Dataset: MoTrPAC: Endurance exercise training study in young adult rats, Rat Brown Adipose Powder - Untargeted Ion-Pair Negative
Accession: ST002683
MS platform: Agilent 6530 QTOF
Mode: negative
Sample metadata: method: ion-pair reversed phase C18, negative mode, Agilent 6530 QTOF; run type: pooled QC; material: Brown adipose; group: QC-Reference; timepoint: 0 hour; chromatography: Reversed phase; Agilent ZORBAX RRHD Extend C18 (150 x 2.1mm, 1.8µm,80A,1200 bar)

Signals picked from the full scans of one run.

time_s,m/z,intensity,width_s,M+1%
804,636.031,2.7e3,25,-
805,655.031,5.4e3,56,-
805,707.036,5.3e3,55,-
805,639.031,5.1e3,55,-
805,561.023,4.7e3,19,51
805,787.041,4.1e3,31,-
805,819.048,4.0e3,47,-
805,513.018,3.7e3,18,-
805,594.036,3.0e3,27,-
805,497.014,2.6e3,6,-
805,413.003,2.4e3,19,-
805,606.032,2.4e3,45,-
806,673.037,5.3e3,39,-
806,789.043,5.0e3,46,-
806,809.043,4.6e3,46,-
806,680.040,3.5e3,35,-
806,469.009,3.4e3,15,-
806,449.150,3.0e3,4,-
806,658.041,3.0e3,49,-
806,855.053,3.0e3,41,-
806,606.020,2.7e3,10,-
806,449.007,2.6e3,18,-
806,622.027,2.2e3,31,-
806,395.243,2.1e3,4,-
806,812.036,2.0e3,21,-
807,677.033,6.3e3,52,-
807,458.239,5.5e3,5,-
807,769.042,5.0e3,47,55
807,773.045,4.8e3,34,-
807,589.030,4.7e3,58,51
807,535.012,4.4e3,23,-
807,815.044,4.0e3,32,-
807,827.048,3.6e3,41,-
807,704.045,3.5e3,27,-
807,646.034,3.4e3,46,-
807,650.026,3.2e3,22,-
807,857.056,3.2e3,25,-
807,626.031,3.2e3,23,-
807,475.002,3.2e3,24,-
807,871.052,3.1e3,27,-
807,620.034,2.7e3,18,-
807,854.194,2.7e3,6,-
807,867.054,2.6e3,43,-
807,578.033,2.6e3,48,-
807,442.291,2.4e3,4,-
807,481.006,2.3e3,13,-
807,877.052,2.2e3,32,-
807,891.057,2.1e3,33,-
807,808.049,1.9e3,21,-
808,587.020,7.0e3,46,-
808,709.036,6.1e3,55,-
808,617.018,6.1e3,28,43
808,697.036,5.9e3,45,-
808,729.038,5.4e3,48,-
808,684.239,4.9e3,5,-
808,737.038,4.8e3,53,-
808,621.031,4.8e3,44,52
808,555.354,4.1e3,5,-
808,614.029,4.0e3,46,-
808,507.013,4.0e3,18,-
808,769.217,3.8e3,5,-
808,821.042,3.8e3,22,-
808,644.031,3.4e3,34,-
808,851.052,3.3e3,51,-
808,853.049,3.1e3,48,-
808,939.171,3.0e3,4,-
808,600.025,2.7e3,46,-
808,800.057,2.1e3,14,-
808,529.066,2.0e3,9,-
809,641.033,5.6e3,52,-
809,583.021,5.5e3,22,-
809,691.035,5.4e3,57,67
809,661.035,5.4e3,44,-
809,759.039,5.4e3,47,-
809,739.039,5.3e3,53,-
809,779.046,4.7e3,44,61
809,785.046,4.5e3,54,58
809,797.048,4.4e3,47,-
809,811.052,3.9e3,37,-
809,841.052,3.7e3,36,-
809,596.030,3.4e3,38,-
809,632.028,3.4e3,45,-
809,616.032,3.3e3,52,-
809,702.040,3.2e3,18,-
809,839.049,3.1e3,51,-
809,448.999,2.4e3,22,-
810,627.029,6.1e3,58,61
810,775.043,5.0e3,47,56
810,765.041,5.0e3,47,-
810,529.014,4.5e3,32,-
810,767.045,4.4e3,28,-
810,642.041,3.8e3,51,-
810,843.056,3.6e3,39,-
810,813.044,3.4e3,33,62
810,690.043,3.3e3,36,-
810,829.052,3.3e3,46,-
810,634.037,3.3e3,30,-
810,457.004,3.0e3,15,-
810,859.060,3.0e3,11,-
810,509.003,2.9e3,18,-
